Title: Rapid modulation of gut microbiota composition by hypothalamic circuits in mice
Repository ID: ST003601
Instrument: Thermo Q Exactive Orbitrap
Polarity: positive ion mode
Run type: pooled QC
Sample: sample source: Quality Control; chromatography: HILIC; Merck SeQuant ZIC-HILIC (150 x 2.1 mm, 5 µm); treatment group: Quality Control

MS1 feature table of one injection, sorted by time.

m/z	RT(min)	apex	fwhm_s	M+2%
87.0440	9.11	3.4e5	16	-
141.1021	9.11	6.2e4	16	-
172.0966	9.16	1.4e6	19	-
112.0505	9.16	1.3e6	13	-
145.1335	9.16	1.1e6	16	-
150.0521	9.16	1.0e6	13	-
151.0579	9.16	7.9e5	13	-
630.3084	9.16	7.3e5	13	-
147.0764	9.16	3.9e5	23	-
130.0498	9.16	1.9e5	19	-
502.2869	9.16	1.6e5	19	-
81.0470	9.16	1.2e5	36	-
82.0481	9.21	9.1e5	16	-
86.0964	9.21	9.1e5	23	-
105.0423	9.21	4.8e5	39	-
297.1441	9.21	4.6e5	23	-
300.1989	9.21	4.5e5	23	-
60.0446	9.21	4.3e5	29	-
121.0990	9.21	3.0e5	13	-
532.2965	9.21	2.0e5	16	-
140.0816	9.21	2.0e5	19	-
187.1075	9.21	1.7e5	16	-
130.0610	9.21	1.4e5	16	-
194.0481	9.21	1.4e5	29	-
115.0947	9.21	9.2e4	42	-
179.0637	9.21	7.9e4	39	-
172.9563	9.21	7.9e4	55	-
358.1966	9.21	7.9e4	26	-
421.2108	9.21	7.1e4	29	-
203.1218	9.21	6.9e4	39	-
318.2017	9.27	7.7e5	16	-
120.0659	9.27	5.3e5	13	-
67.0418	9.27	5.3e5	26	-
124.1000	9.27	5.0e5	13	-
120.0971	9.27	3.8e5	13	-
120.1057	9.27	3.0e5	19	-
161.0916	9.27	2.9e5	10	-
144.0653	9.27	2.6e5	19	-
129.1022	9.27	1.5e5	19	-
129.1046	9.27	1.1e5	45	-
124.0403	9.27	7.1e4	19	-
261.1442	9.32	1.6e6	26	-
162.0586	9.32	9.2e5	13	-
61.0399	9.32	9.2e5	51	-
304.1862	9.32	5.1e5	16	-
88.0636	9.32	3.3e5	19	-
243.1336	9.32	2.2e5	13	-
90.0606	9.32	1.5e5	16	-
116.0818	9.32	1.5e5	19	-
403.1967	9.32	1.1e5	13	-
73.0342	9.32	9.3e4	16	-
184.9330	9.32	9.1e4	16	-
83.0687	9.32	5.7e4	19	-
713.0664	9.37	1.2e6	16	78
177.0434	9.37	1.2e6	23	-
179.0404	9.37	1.2e6	19	-
711.0693	9.37	1.1e6	16	-
717.0604	9.37	5.4e5	16	-
709.0723	9.37	5.0e5	19	-
181.0376	9.37	4.1e5	19	-
71.0371	9.37	2.6e5	19	-
719.0578	9.37	2.3e5	16	-
336.1582	9.37	1.7e5	16	-
128.0818	9.37	1.3e5	42	-
105.0901	9.37	1.2e5	19	-
717.3342	9.37	7.5e4	13	-
166.0724	9.37	5.8e4	26	-
338.0497	9.43	4.9e5	16	-
340.0469	9.43	4.2e5	13	-
434.2063	9.43	3.7e5	13	-
285.0466	9.43	3.0e5	10	-
336.0526	9.43	2.3e5	19	-
342.0439	9.43	1.8e5	16	-
283.0498	9.43	1.6e5	16	-
287.0438	9.43	1.6e5	16	-
707.0756	9.43	1.5e5	16	-
375.2234	9.48	1.8e6	16	-
456.2811	9.53	1.2e6	10	-
202.1185	9.53	9.3e5	42	-
377.1849	9.53	8.0e5	16	-
614.3504	9.53	5.1e5	13	-
117.1025	9.53	4.0e5	13	-
461.2600	9.53	3.4e5	19	-
346.1970	9.53	2.5e5	13	-
477.2817	9.53	2.4e5	13	-
190.1073	9.53	1.8e5	26	-
391.1981	9.53	1.8e5	19	-
174.1124	9.53	1.3e5	26	-
186.1124	9.53	1.1e5	26	-
118.1205	9.59	1.8e6	9	-
239.0515	9.59	1.7e6	10	-
118.0808	9.59	1.6e6	9	-
295.1284	9.59	9.8e5	13	-
758.5690	9.59	9.1e5	19	18
118.0931	9.59	8.7e5	9	-
146.1175	9.59	8.6e5	32	-
118.0795	9.59	8.6e5	13	-
215.1388	9.59	8.3e5	16	-
159.1126	9.59	8.1e5	13	-
423.2597	9.59	7.5e5	13	-
332.1810	9.59	6.5e5	38	-
786.6003	9.59	5.7e5	19	25
286.1757	9.59	5.4e5	22	-
416.2498	9.59	5.4e5	22	-
397.2441	9.59	5.1e5	13	-
357.2127	9.59	5.1e5	26	-
330.2019	9.59	4.2e5	16	-
462.2346	9.59	3.4e5	9	-
165.0770	9.59	3.4e5	135	-
446.2601	9.59	3.2e5	45	-
417.2338	9.59	3.1e5	16	-
460.2761	9.59	3.0e5	29	-
543.3133	9.59	2.8e5	13	-
401.2392	9.59	2.7e5	26	-
782.5684	9.59	2.6e5	22	-
502.2984	9.59	2.6e5	13	-
447.2236	9.59	2.4e5	16	-
338.1700	9.59	2.3e5	9	-
382.1966	9.59	2.2e5	19	-
383.2283	9.59	2.2e5	19	-
402.2334	9.59	1.8e5	29	-
492.2451	9.59	1.8e5	26	-
423.2227	9.59	1.6e5	16	-
388.2535	9.59	1.5e5	48	-
318.1474	9.59	1.5e5	13	-
130.1087	9.59	1.4e5	26	-
145.1336	9.59	1.3e5	26	-
189.1177	9.59	1.2e5	29	-
527.3185	9.59	1.1e5	23	-
476.3060	9.59	1.0e5	19	-
378.1657	9.59	1.0e5	16	-
517.2976	9.59	9.9e4	26	-
514.2860	9.59	9.5e4	19	-
247.1107	9.59	8.9e4	13	-
474.2912	9.59	7.4e4	29	-
513.3022	9.59	6.8e4	19	-
329.3237	9.59	6.4e4	26	-
353.3239	9.59	6.2e4	61	-
294.1539	9.59	5.7e4	16	-
118.0919	9.64	1.9e6	16	-
387.2233	9.64	1.6e6	16	-
247.1285	9.64	8.1e5	19	-
123.1027	9.64	6.9e5	13	-
83.0577	9.64	6.6e5	16	-
304.1862	9.64	6.4e5	26	-
118.0943	9.64	6.1e5	13	-
136.0426	9.64	6.0e5	13	-
405.2341	9.64	4.6e5	13	-
118.0763	9.64	4.3e5	13	-
292.1320	9.64	3.4e5	22	-
318.1655	9.64	3.2e5	19	-
500.3077	9.64	3.0e5	13	-
118.0999	9.64	3.0e5	13	-
96.0808	9.64	2.4e5	9	-
322.1425	9.64	2.1e5	22	-
217.1545	9.64	2.0e5	16	-
81.0422	9.64	1.7e5	35	-
488.2702	9.64	1.6e5	26	-
613.3547	9.64	1.3e5	13	-
83.0559	9.64	1.3e5	26	-
142.1104	9.64	1.1e5	19	-
131.1624	9.64	9.8e4	22	-
810.6001	9.64	7.9e4	13	-
409.2066	9.64	7.7e4	16	-
474.1980	9.64	7.1e4	19	-
359.2283	9.69	1.4e6	13	-
276.1337	9.69	5.0e5	10	-
520.2760	9.69	3.8e5	19	-
644.3605	9.69	3.0e5	19	-
431.2491	9.69	3.0e5	13	-
587.3388	9.69	2.2e5	13	-
150.1125	9.69	2.1e5	16	-
703.3186	9.69	2.1e5	16	-
486.2916	9.69	1.5e5	22	-
111.0554	9.69	1.4e5	61	-
126.0549	9.69	1.4e5	32	-
294.1807	9.69	9.6e4	13	-
474.2547	9.69	8.1e4	23	-
69.0448	9.69	7.8e4	26	-
129.0658	9.69	7.7e4	42	-
184.9854	9.69	6.8e4	23	-
168.1229	9.69	6.7e4	26	-
110.0544	9.69	5.3e4	32	-
613.2817	9.75	9.8e5	13	-
472.2762	9.75	7.2e5	13	-
361.2076	9.75	5.0e5	16	-
376.1860	9.75	4.1e5	23	-
399.2711	9.75	3.8e5	19	-
458.2607	9.75	3.4e5	16	-
488.2496	9.75	3.3e5	19	-
242.1494	9.75	3.3e5	16	-
243.1338	9.75	2.8e5	13	-
88.0392	9.75	2.6e5	122	-
490.2867	9.75	2.4e5	22	-
348.1584	9.75	1.9e5	13	-
187.1076	9.75	1.8e5	19	-
415.2661	9.75	1.1e5	16	-
141.1022	9.75	9.5e4	26	-
83.0657	9.75	7.7e4	29	-
173.0920	9.75	6.3e4	22	-
74.0964	9.80	1.1e6	38	-
272.1600	9.80	7.6e5	16	-
148.0603	9.80	7.1e5	13	-
334.1965	9.80	5.2e5	16	-
182.9850	9.80	5.1e5	64	-
377.1817	9.80	4.0e5	13	-
142.1226	9.80	3.8e5	16	-
306.1444	9.80	3.7e5	13	-
60.0447	9.80	3.2e5	48	-
389.1817	9.80	3.2e5	13	-
116.0818	9.80	2.5e5	13	-
547.3078	9.80	2.4e5	13	-
531.3117	9.80	2.3e5	41	-
465.2009	9.80	2.3e5	13	-
139.0501	9.80	1.7e5	26	-
409.2438	9.80	1.4e5	60	-
454.2651	9.80	1.4e5	13	-
487.2866	9.80	1.2e5	23	-
201.1231	9.80	1.2e5	19	-
502.2866	9.80	9.9e4	13	-
441.2161	9.80	9.0e4	23	-
125.0708	9.80	5.4e4	58	-
203.1389	9.86	1.8e6	16	-
294.1444	9.86	1.4e6	10	-
261.1442	9.86	1.1e6	10	-
295.1284	9.86	9.1e5	16	-
343.1971	9.86	8.5e5	26	-
331.1970	9.86	7.4e5	22	-
587.3028	9.86	7.4e5	13	-
141.0658	9.86	5.4e5	13	-
96.0637	9.86	5.1e5	292	-
198.0970	9.86	4.8e5	22	-
447.2444	9.86	4.3e5	16	-
430.2653	9.86	3.2e5	26	-
407.1938	9.86	1.8e5	13	-
332.1701	9.86	1.4e5	16	-
389.2022	9.86	1.4e5	13	-
83.0646	9.86	1.3e5	26	-
356.3518	9.86	1.2e5	81	-
333.1845	9.86	9.3e4	26	-
92.0368	9.86	7.9e4	61	-
191.1048	9.91	1.6e6	16	-
144.9821	9.91	1.1e6	121	-
324.1549	9.91	1.0e6	16	-
121.0646	9.91	8.5e5	10	-
118.0651	9.91	8.5e5	22	-
146.9803	9.91	5.5e5	60	-
419.2501	9.91	3.5e5	10	-
428.2495	9.91	2.3e5	10	-
144.0807	9.91	1.8e5	10	-
393.1791	9.91	1.2e5	23	-
243.6844	9.91	9.0e4	13	-
388.2182	9.96	4.9e5	13	-
531.2774	9.96	4.3e5	16	-
414.2341	9.96	3.7e5	16	-
403.2182	9.96	3.2e5	19	-
82.0525	9.96	1.1e5	48	-
304.1315	10.01	1.3e5	16	-
253.1177	10.07	8.6e5	16	-
156.0420	10.07	4.4e5	12	-
231.1450	10.07	4.2e5	16	-
92.0022	10.07	2.1e5	16	-
148.0426	10.12	7.5e5	28	-
80.0495	10.12	2.1e5	51	-
317.1815	10.17	1.3e6	19	-
152.0705	10.17	9.8e5	28	-
133.0988	10.17	9.5e5	35	-
134.1061	10.17	9.4e5	35	-
138.1157	10.17	8.8e5	41	-
92.1102	10.17	5.9e5	35	-
172.1330	10.17	4.8e5	38	-
280.1286	10.17	4.2e5	9	-
134.1085	10.17	4.1e5	31	-
302.1705	10.17	3.0e5	19	-
473.2711	10.17	3.0e5	9	-
405.2337	10.17	2.2e5	13	-
245.1605	10.22	1.7e6	13	-
141.1133	10.22	1.6e6	9	-
75.0756	10.22	1.3e6	13	-
234.1486	10.22	1.1e6	29	-
200.1643	10.22	9.1e5	31	-
186.1487	10.22	5.6e5	32	-
347.1920	10.22	4.4e5	19	-
108.0575	10.22	1.7e5	67	-
460.2756	10.22	1.1e5	13	-
115.0867	10.28	1.6e6	9	-
76.0757	10.28	1.4e6	13	-
64.0159	10.28	1.3e6	19	-
246.1445	10.28	8.8e5	16	-
407.1591	10.28	3.9e5	13	-
80.0369	10.28	6.6e4	16	-
141.0658	10.33	1.4e6	16	-
146.0810	10.33	1.1e6	31	-
79.0291	10.33	7.8e5	182	-
67.0418	10.33	7.5e5	131	-
334.1394	10.33	7.4e5	13	-
468.3176	10.33	7.1e5	13	-
104.0740	10.33	6.9e5	13	-
243.1827	10.33	6.7e5	13	-
221.1696	10.33	6.0e5	13	-
247.1285	10.33	5.9e5	13	-
218.1211	10.33	4.8e5	38	-
184.1332	10.33	4.5e5	22	-
220.1329	10.33	4.1e5	25	-
318.1657	10.33	4.0e5	22	-
104.0424	10.33	3.2e5	10	-
206.1174	10.33	2.7e5	32	-
391.2178	10.33	2.6e5	22	-
142.0861	10.33	2.2e5	22	-
387.2596	10.33	1.9e5	16	-
252.1049	10.33	1.5e5	22	-
196.1332	10.33	1.2e5	13	-
383.2283	10.33	1.2e5	13	-
458.2600	10.33	1.2e5	16	-
488.2498	10.33	1.1e5	22	-
230.1173	10.33	1.0e5	38	-
106.0522	10.33	9.3e4	19	-
111.0554	10.33	9.2e4	16	-
137.0457	10.38	1.8e6	93	-
128.0705	10.38	1.8e6	16	-
133.0317	10.38	1.4e6	44	-
122.0268	10.38	1.1e6	48	-
219.1337	10.38	9.3e5	13	-
132.0967	10.38	9.3e5	16	-
152.0541	10.38	9.0e5	48	-
196.0968	10.38	7.4e5	13	-
94.0526	10.38	7.1e5	92	-
309.1375	10.38	6.8e5	13	-
108.0682	10.38	6.6e5	186	-
515.2816	10.38	5.8e5	19	-
88.0757	10.38	5.2e5	25	-
129.1046	10.38	4.3e5	38	-
373.2079	10.38	3.9e5	16	-
66.0340	10.38	3.5e5	125	-
460.2223	10.38	3.5e5	13	-
377.2028	10.38	2.8e5	16	-
82.0418	10.38	2.1e5	195	-
444.2445	10.38	2.0e5	29	-
194.1175	10.38	1.9e5	99	-
104.0529	10.38	1.9e5	25	-
316.1864	10.38	1.9e5	13	-
151.0580	10.38	1.8e5	29	-
182.0304	10.38	1.7e5	51	-
155.0687	10.38	1.6e5	48	-
202.0895	10.38	1.6e5	19	-
136.0425	10.38	1.6e5	19	-
195.1226	10.38	1.5e5	60	-
274.0222	10.38	1.5e5	13	-
153.0659	10.38	1.4e5	51	-
400.2183	10.38	1.1e5	13	-
98.0601	10.38	1.1e5	22	-
232.1540	10.38	1.1e5	41	-
107.0491	10.38	8.6e4	38	-
64.0160	10.43	1.7e6	10	-
126.0550	10.43	1.6e6	19	-
162.1024	10.43	1.1e6	16	-
105.0423	10.43	9.5e5	16	-
122.0964	10.43	8.5e5	73	-
162.1236	10.43	7.7e5	29	-
88.1120	10.43	7.1e5	16	-
132.0973	10.43	6.9e5	48	-
106.0863	10.43	5.3e5	13	-
320.1809	10.43	4.5e5	25	-
116.1068	10.43	4.2e5	25	-
162.0982	10.43	4.1e5	13	-
216.1229	10.43	3.5e5	38	-
112.0758	10.43	3.5e5	38	-
162.1651	10.43	3.1e5	22	-
290.1598	10.43	2.7e5	10	-
158.0680	10.43	2.1e5	38	-
154.0861	10.43	1.6e5	25	-
164.0916	10.43	1.5e5	13	-
83.0647	10.43	1.2e5	16	-
389.2027	10.43	1.1e5	29	-
152.0649	10.43	1.1e5	45	-
149.0596	10.43	1.0e5	54	-
75.0998	10.43	7.9e4	22	-
100.1118	10.43	7.2e4	26	-
357.2490	10.49	9.0e5	10	-
103.0390	10.49	6.6e5	26	-
178.0865	10.49	4.9e5	13	-
616.3299	10.49	3.4e5	16	-
357.2129	10.49	1.5e5	13	-
375.1867	10.49	1.3e5	13	-
130.0497	10.49	1.2e5	29	-
116.0966	10.49	1.0e5	22	-
162.1216	10.54	1.7e6	26	-
162.1681	10.54	1.2e6	22	-
130.1590	10.54	1.2e6	468	-
84.0808	10.54	9.7e5	16	-
84.0574	10.54	7.8e5	83	-
128.1264	10.54	7.3e5	13	-
83.0577	10.54	6.1e5	19	-
276.1552	10.54	4.5e5	19	-
85.0279	10.54	1.3e5	16	-
186.0762	10.54	1.2e5	42	-
81.0645	10.54	5.3e4	19	-
303.1661	10.59	5.9e5	19	-
260.1602	10.59	4.5e5	29	-
607.3078	10.59	2.2e5	10	-
